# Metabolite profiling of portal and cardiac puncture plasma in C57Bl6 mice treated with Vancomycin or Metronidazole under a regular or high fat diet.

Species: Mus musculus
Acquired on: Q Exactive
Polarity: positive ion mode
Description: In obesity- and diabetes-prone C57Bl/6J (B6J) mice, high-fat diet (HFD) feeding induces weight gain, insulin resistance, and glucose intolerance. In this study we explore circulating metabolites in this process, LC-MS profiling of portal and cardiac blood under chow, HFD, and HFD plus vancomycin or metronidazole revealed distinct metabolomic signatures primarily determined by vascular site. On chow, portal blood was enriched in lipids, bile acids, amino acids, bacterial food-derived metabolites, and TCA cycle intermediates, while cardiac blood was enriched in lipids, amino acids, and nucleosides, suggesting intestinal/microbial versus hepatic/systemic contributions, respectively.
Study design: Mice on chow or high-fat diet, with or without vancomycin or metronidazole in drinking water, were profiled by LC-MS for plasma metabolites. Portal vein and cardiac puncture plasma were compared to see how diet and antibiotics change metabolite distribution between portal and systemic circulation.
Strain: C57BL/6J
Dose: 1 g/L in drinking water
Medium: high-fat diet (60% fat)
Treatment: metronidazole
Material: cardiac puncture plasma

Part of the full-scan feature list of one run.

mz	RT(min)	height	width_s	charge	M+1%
162.049	7.54	1.5e7	3	1	6
72.080	7.54	4.6e6	1	1	6
118.086	7.54	3.3e7	4	1	6
72.080	7.55	4.9e6	3	1	5
141.065	7.55	3.8e6	3	1	7
170.099	7.55	4.6e6	3	1	6
126.136	7.56	1.9e7	3	1	6
80.131	7.56	3.7e6	1	1	4
79.021	7.57	4.5e6	13	-	-
102.127	7.57	4.0e6	3	1	7
80.131	7.58	2.9e6	2	-	-
90.976	7.59	5.3e6	3	-	-
104.106	7.60	1.5e7	2	1	0
590.318	7.60	2.9e6	4	1	30
358.206	7.60	2.6e7	4	1	15
568.336	7.60	1.2e7	4	1	33
74.096	7.61	1.3e7	5	-	-
102.127	7.61	3.7e6	6	-	-
552.400	7.63	5.0e6	3	1	31
546.352	7.63	5.2e6	4	1	27
566.318	7.63	4.2e6	3	1	30
544.337	7.65	2.7e7	3	1	30
522.353	7.66	1.3e7	3	1	29
74.096	7.66	1.1e7	3	-	-
104.106	7.68	1.3e7	1	-	-
190.911	7.69	2.9e6	5	1	3
212.851	7.69	2.8e6	4	-	-
274.871	7.70	7.2e6	4	1	3
122.924	7.71	6.5e7	4	1	1
290.845	7.71	2.5e7	3	1	3
206.885	7.71	2.3e7	3	-	-
606.292	7.71	5.9e6	4	1	31
208.883	7.71	4.8e6	3	1	3
458.767	7.71	3.0e6	3	1	6
74.096	7.72	4.7e6	2	-	-
104.106	7.72	2.5e7	4	1	6
646.283	7.72	6.2e6	3	1	28
562.323	7.74	6.4e7	4	1	30
120.065	7.74	3.3e6	1	-	-
524.368	7.74	1.2e8	4	1	29
582.292	7.75	1.6e7	3	1	33
195.976	7.75	2.9e6	3	1	6
546.352	7.76	6.5e6	4	1	29
544.337	7.77	4.2e7	4	1	30
560.308	7.77	1.6e7	4	1	28
120.065	7.77	9.5e6	2	1	5
148.060	7.78	5.7e6	3	-	-
522.353	7.79	5.8e7	3	1	29
510.353	7.79	5.6e6	3	1	26
74.096	7.80	8.0e6	5	-	-
102.127	7.80	2.8e6	9	-	-
558.292	7.82	1.7e7	4	1	29
542.319	7.82	8.5e6	5	1	28
520.337	7.83	1.4e8	5	1	29
106.049	7.85	8.0e6	3	1	4
522.342	7.85	5.5e6	2	1	10
496.337	7.85	3.3e8	4	1	27
534.293	7.86	2.2e7	6	1	28
518.319	7.87	1.9e7	5	1	27
74.096	7.89	8.3e6	3	-	-
104.106	7.89	8.2e6	2	-	-
494.321	7.90	8.0e6	4	1	26
90.054	7.91	3.1e6	1	-	-
74.096	7.91	1.0e7	1	-	-
74.096	7.92	1.0e7	2	-	-
102.127	7.93	3.5e6	5	-	-
134.018	7.93	3.1e6	1	-	-
134.018	7.96	5.3e6	2	1	3
482.358	7.96	4.6e6	3	1	28
90.054	7.97	3.9e7	1	1	4
79.021	7.99	4.0e6	2	-	-
102.127	7.99	3.4e6	3	-	-
468.306	7.99	2.8e6	4	1	24
74.096	8.02	1.1e7	3	1	5
102.127	8.02	3.4e6	2	-	-
132.065	8.04	6.3e6	2	1	6
74.096	8.05	1.1e7	1	-	-
102.127	8.05	3.5e6	1	-	-
232.153	8.06	1.5e7	4	1	11
76.039	8.06	2.7e6	1	-	-
155.042	8.08	4.2e6	2	1	4
74.096	8.08	1.1e7	1	-	-
79.021	8.08	4.2e6	7	-	-
133.060	8.09	7.0e6	3	1	5
130.086	8.09	4.5e6	2	-	-
76.039	8.10	4.9e6	3	1	3
130.086	8.10	5.0e6	2	1	7
74.096	8.11	9.6e6	1	1	0
102.127	8.12	3.4e6	5	-	-
74.096	8.13	1.0e7	2	-	-
76.075	8.14	3.8e6	1	-	-
74.096	8.14	1.1e7	7	-	-
147.076	8.14	1.0e7	1	-	-
102.127	8.14	3.4e6	3	-	-
76.075	8.17	6.5e6	3	1	3
147.076	8.18	1.5e8	1	-	-
169.057	8.18	5.9e7	1	-	-
131.052	8.19	3.6e6	1	1	2
191.039	8.19	2.8e6	6	1	7
185.031	8.19	3.8e7	4	1	5
151.047	8.19	6.4e6	2	-	-
79.021	8.19	4.5e6	5	-	-
84.044	8.19	3.3e6	1	-	-
169.057	8.20	7.2e7	3	-	-
152.031	8.20	5.8e6	5	-	-
147.076	8.20	2.6e8	3	1	5
130.049	8.20	9.5e7	4	1	6
84.044	8.21	3.5e6	2	1	5
170.061	8.21	4.1e6	5	1	14
116.070	8.22	8.9e7	2	1	6
79.021	8.22	4.2e6	2	-	-
70.065	8.24	3.7e6	2	1	4
116.070	8.24	1.2e8	2	1	5
70.065	8.25	3.5e6	2	1	5
74.096	8.26	9.6e6	3	-	-
104.106	8.26	1.2e7	1	-	-
360.135	8.26	4.8e6	3	1	17
137.070	8.29	1.2e7	3	1	7
104.106	8.30	3.1e8	1	-	-
104.106	8.33	5.4e8	4	1	6
74.096	8.37	9.5e6	3	-	-
79.021	8.38	4.3e6	10	-	-
102.127	8.38	3.3e6	7	-	-
218.137	8.38	5.1e6	3	1	10
104.106	8.39	1.0e8	1	-	-
74.096	8.40	9.5e6	1	-	-
74.096	8.41	9.6e6	2	-	-
160.132	8.41	8.4e6	3	1	8
170.032	8.41	4.0e6	2	-	-
133.073	8.42	3.6e6	1	-	-
154.058	8.44	2.6e7	5	-	-
136.047	8.44	8.0e6	4	-	-
133.073	8.45	6.4e6	3	-	-
90.054	8.45	3.6e6	2	1	4
79.021	8.45	4.1e6	1	-	-
132.076	8.46	5.8e8	4	1	0
263.144	8.46	2.8e7	4	1	8
285.126	8.46	1.5e7	5	1	8
170.032	8.46	6.2e6	5	-	-
133.079	8.46	2.6e7	4	1	10
184.985	8.46	5.0e6	14	1	6
416.195	8.46	4.5e6	5	1	13
90.054	8.47	3.8e6	2	-	-
79.021	8.50	4.1e6	2	-	-
74.096	8.51	9.7e6	1	-	-
102.127	8.51	2.9e6	3	-	-
74.096	8.52	9.9e6	1	-	-
159.076	8.52	5.4e6	4	1	6
176.102	8.52	1.5e7	4	1	6
79.021	8.53	3.9e6	3	-	-
74.096	8.55	1.0e7	3	-	-
102.127	8.55	2.9e6	2	-	-
74.096	8.56	9.5e6	1	-	-
153.069	8.59	5.5e6	4	2	16
305.129	8.59	7.8e6	4	1	16
74.096	8.64	9.0e6	1	-	-
104.070	8.66	4.5e6	2	1	5
104.070	8.68	5.1e6	2	-	-
169.045	8.68	5.2e6	3	1	3
192.061	8.68	3.4e6	6	1	4
265.014	8.69	4.2e6	5	1	26
128.018	8.70	9.4e6	4	1	3
110.008	8.70	8.0e6	5	1	3
151.034	8.70	5.1e7	6	1	4
152.035	8.70	5.8e6	6	1	10
169.045	8.71	5.2e6	1	1	11
74.096	8.72	1.0e7	4	-	-
204.122	8.73	3.4e8	4	1	10
169.045	8.73	4.5e6	3	-	-
79.021	8.73	4.1e6	7	-	-
102.127	8.76	2.9e6	4	-	-
74.096	8.78	9.9e6	2	-	-
79.021	8.79	3.6e6	2	-	-
74.096	8.80	9.5e6	1	-	-
79.021	8.82	3.5e6	2	-	-
146.117	8.82	2.5e7	4	1	8
74.096	8.84	1.0e7	3	-	-
79.021	8.84	3.9e6	5	-	-
102.127	8.84	2.9e6	7	1	11
74.096	8.86	9.8e6	6	-	-
125.986	8.89	1.6e7	4	-	-
143.996	8.89	3.3e6	10	1	4
84.959	8.89	2.9e6	4	-	-
162.111	8.89	5.6e8	2	-	-
167.012	8.90	1.4e7	11	-	-
164.115	8.90	3.3e6	5	1	12
163.115	8.91	4.9e7	4	1	2
184.093	8.91	2.9e6	4	-	-
79.021	8.92	3.9e6	3	-	-
84.959	8.92	2.8e6	3	-	-
79.021	8.96	3.7e6	6	-	-
74.096	8.97	9.8e6	1	-	-
74.096	8.99	9.7e6	2	-	-
102.127	8.99	2.9e6	4	-	-
102.127	9.01	2.8e6	2	-	-
74.096	9.01	9.5e6	1	-	-
74.096	9.03	9.5e6	4	-	-
167.012	9.07	5.7e6	5	-	-
125.985	9.07	7.1e6	2	-	-
257.145	9.09	3.0e7	4	1	11
235.164	9.09	7.6e6	3	1	9
125.985	9.09	6.4e6	1	-	-
118.086	9.10	5.6e8	5	1	0
119.089	9.10	3.7e7	5	1	2
140.067	9.10	8.0e6	6	-	-
79.021	9.11	4.0e6	6	-	-
74.096	9.13	9.0e6	4	-	-
102.127	9.14	2.8e6	4	-	-
74.096	9.17	9.1e6	1	-	-
162.112	9.17	3.1e6	1	-	-
79.021	9.17	3.6e6	5	-	-
74.096	9.18	9.5e6	2	-	-
157.169	9.19	2.7e6	3	1	9
125.986	9.19	3.9e6	11	-	-
161.139	9.20	3.0e6	3	1	6
74.096	9.21	9.3e6	1	-	-
79.021	9.21	3.4e6	1	-	-
102.127	9.22	2.7e6	3	-	-
74.096	9.23	9.2e6	2	-	-
167.012	9.23	3.8e6	6	-	-
79.021	9.23	3.1e6	1	-	-
292.196	9.27	3.7e6	6	1	12
140.105	9.27	5.2e6	4	1	1
112.086	9.27	3.7e6	3	1	6
175.118	9.30	9.7e7	5	1	6
349.228	9.30	3.6e6	4	1	13
118.086	9.35	2.7e6	5	-	-
167.012	9.37	2.8e6	5	-	-
74.096	9.39	9.3e6	1	-	-
156.076	9.39	1.7e7	6	1	6
79.021	9.39	3.4e6	11	-	-
74.096	9.40	8.9e6	2	-	-
74.096	9.43	9.1e6	4	-	-
79.021	9.43	3.2e6	2	-	-
189.134	9.50	5.3e6	3	1	8
133.096	9.51	5.9e6	4	-	-
84.080	9.54	2.9e6	5	-	-
147.112	9.54	2.0e8	3	1	7
130.086	9.55	4.4e7	3	1	0
169.094	9.55	9.7e6	3	-	-
131.089	9.55	2.8e6	4	-	-
229.153	9.56	1.9e7	5	1	11
79.021	9.57	3.5e6	12	-	-
74.096	9.62	8.4e6	2	-	-
126.102	9.66	2.8e7	4	1	7
74.096	9.66	9.5e6	3	1	0
265.110	9.70	7.4e6	5	1	13
79.021	9.71	3.1e6	6	-	-
74.096	9.74	8.1e6	1	-	-
74.096	9.76	8.8e6	3	-	-
74.096	9.78	8.8e6	5	1	5
79.021	9.82	2.9e6	2	-	-
161.128	9.82	3.8e6	3	1	8
203.149	9.85	1.3e7	5	1	8
74.096	9.88	9.1e6	5	-	-
79.021	9.88	2.9e6	1	-	-
188.175	9.89	7.9e6	4	1	9
74.096	9.93	8.6e6	1	-	-
79.021	9.93	3.0e6	5	-	-
170.091	9.98	2.8e6	2	-	-
79.021	9.98	2.8e6	1	-	-
74.096	9.99	9.2e6	1	1	0
79.021	10.00	3.0e6	2	-	-
74.096	10.01	9.0e6	1	1	0
79.021	10.01	2.9e6	1	-	-
74.096	10.05	8.9e6	3	-	-
170.091	10.08	3.5e6	10	1	7
79.021	10.08	2.9e6	4	-	-
74.096	10.12	8.6e6	3	-	-
74.096	10.14	8.6e6	2	1	5
79.021	10.18	2.8e6	2	-	-
74.096	10.20	8.8e6	4	-	-
74.096	10.24	8.5e6	1	-	-
79.021	10.28	2.8e6	3	-	-
74.096	10.30	8.9e6	4	-	-
229.153	10.36	8.8e6	5	1	11
79.021	10.38	2.8e6	2	-	-
74.096	10.38	8.8e6	5	-	-
175.143	10.38	2.9e6	5	1	8
74.096	10.44	8.8e6	1	-	-
79.021	10.44	2.9e6	3	-	-
74.096	10.46	8.7e6	4	1	0
74.096	10.48	8.8e6	1	-	-
74.096	10.49	8.6e6	2	-	-
74.096	10.52	8.3e6	1	-	-
74.096	10.53	8.7e6	4	-	-
79.021	10.61	2.8e6	5	-	-
258.108	10.62	2.0e7	5	1	9
280.090	10.62	4.0e6	3	1	9
74.096	10.63	8.8e6	3	1	4
241.128	10.63	3.2e6	4	1	10
79.021	10.64	2.8e6	4	-	-
74.096	10.64	8.5e6	2	-	-
74.096	10.68	8.2e6	1	-	-
74.096	10.79	8.7e6	3	-	-
74.096	10.81	8.8e6	3	1	5
74.096	10.89	8.8e6	4	-	-
74.096	10.90	8.2e6	1	-	-
74.096	10.93	8.0e6	2	-	-
74.096	10.96	8.3e6	1	-	-
74.096	10.96	8.4e6	2	-	-
74.096	10.98	8.3e6	1	-	-
74.096	10.99	8.6e6	5	1	0
74.096	11.09	8.3e6	2	-	-
74.096	11.10	8.5e6	2	-	-
74.096	11.14	7.9e6	1	-	-
74.096	11.15	8.5e6	2	-	-
74.096	11.22	8.7e6	3	-	-
79.021	11.22	2.8e6	3	-	-
74.096	11.23	7.8e6	2	-	-
74.096	11.27	8.0e6	1	-	-
74.096	11.28	8.4e6	1	-	-
74.096	11.29	7.9e6	1	-	-
74.096	11.30	9.0e6	1	-	-
74.096	11.31	8.2e6	1	-	-
189.159	11.36	2.0e7	6	1	10
74.096	11.37	8.6e6	6	-	-
74.096	11.42	7.4e6	1	-	-
74.096	11.42	8.1e6	2	-	-
74.096	11.48	8.4e6	5	-	-
74.096	11.51	8.7e6	2	-	-
74.096	11.54	8.6e6	3	1	0
74.096	11.64	8.5e6	6	-	-
74.096	11.76	8.3e6	2	-	-
74.096	11.80	7.6e6	1	-	-
74.096	11.82	8.0e6	2	-	-
74.096	11.85	8.2e6	3	-	-
74.096	11.86	8.0e6	1	-	-
74.096	11.91	7.8e6	1	1	0
74.096	11.93	8.6e6	1	-	-
74.096	11.95	8.1e6	3	1	4
74.096	11.99	7.9e6	2	-	-
74.096	12.07	8.4e6	1	1	5
74.096	12.10	8.1e6	3	-	-
74.096	12.14	8.1e6	5	-	-
74.096	12.22	7.9e6	3	-	-
74.096	12.27	8.1e6	5	-	-
74.096	12.31	7.7e6	1	-	-
74.096	12.38	8.1e6	4	-	-
74.096	12.40	7.8e6	1	-	-
74.096	12.43	8.0e6	2	1	5
74.096	12.50	7.5e6	1	-	-
74.096	12.52	8.2e6	2	-	-
74.096	12.54	7.8e6	1	1	5
74.096	12.57	8.2e6	3	-	-
74.096	12.65	8.1e6	1	-	-
74.096	12.69	8.2e6	2	1	5
74.096	12.71	7.3e6	2	-	-
74.096	12.72	7.3e6	1	-	-
74.096	12.79	8.0e6	2	-	-
74.096	12.81	7.3e6	1	-	-
74.096	12.85	8.4e6	3	-	-
74.096	12.91	7.8e6	2	-	-
74.096	12.96	7.9e6	5	-	-
74.096	13.00	7.9e6	1	-	-
74.096	13.04	8.2e6	3	-	-
74.096	13.11	7.8e6	1	1	5
74.096	13.16	7.7e6	2	-	-
74.096	13.21	8.1e6	4	-	-
74.096	13.32	7.8e6	3	-	-
74.096	13.35	7.4e6	1	-	-
74.096	13.40	7.9e6	2	-	-
74.096	13.44	7.2e6	1	-	-
74.096	13.46	7.7e6	2	1	5
74.096	13.48	8.0e6	4	-	-
74.096	13.57	7.9e6	3	1	6
74.096	13.59	7.4e6	2	-	-
74.096	13.65	7.5e6	5	-	-
74.096	13.71	7.7e6	2	-	-
74.096	13.77	8.1e6	4	1	5
74.096	13.86	7.7e6	2	-	-
74.096	13.88	7.6e6	4	1	0
74.096	13.94	7.7e6	1	1	5
74.096	13.96	7.0e6	1	-	-
74.096	13.98	7.5e6	2	1	0
74.096	14.07	7.9e6	4	-	-
74.096	14.19	8.1e6	4	-	-
74.096	14.25	8.0e6	3	1	5
74.096	14.28	8.0e6	2	-	-
74.096	14.32	7.8e6	2	1	4
74.096	14.35	7.9e6	9	-	-
74.096	14.54	7.6e6	1	-	-
74.096	14.67	8.0e6	4	1	5
74.096	14.70	7.9e6	1	-	-
74.096	14.71	7.3e6	1	-	-
74.096	14.74	7.3e6	1	1	0
74.096	14.83	7.6e6	2	-	-
74.096	14.94	7.6e6	7	-	-
74.096	14.98	7.6e6	1	1	5
74.096	14.99	7.6e6	1	-	-
74.096	15.02	7.5e6	4	-	-
74.096	15.09	7.9e6	1	-	-
74.096	15.15	7.9e6	4	1	5
74.096	15.24	7.5e6	5	-	-
74.096	15.31	7.4e6	4	1	5
74.096	15.35	7.9e6	1	-	-
74.096	15.38	7.4e6	2	-	-
74.096	15.42	7.6e6	4	1	0
74.096	15.49	7.4e6	1	-	-
74.096	15.53	7.8e6	5	-	-
74.096	15.57	7.9e6	6	1	0
74.096	15.67	7.7e6	2	1	6
74.096	15.74	7.7e6	2	1	0
74.096	15.80	7.4e6	2	1	5
74.096	15.81	6.7e6	1	-	-
74.096	15.83	7.9e6	3	1	5
74.096	15.88	7.3e6	1	-	-
74.096	15.91	7.4e6	2	-	-
74.096	15.99	7.8e6	5	1	5
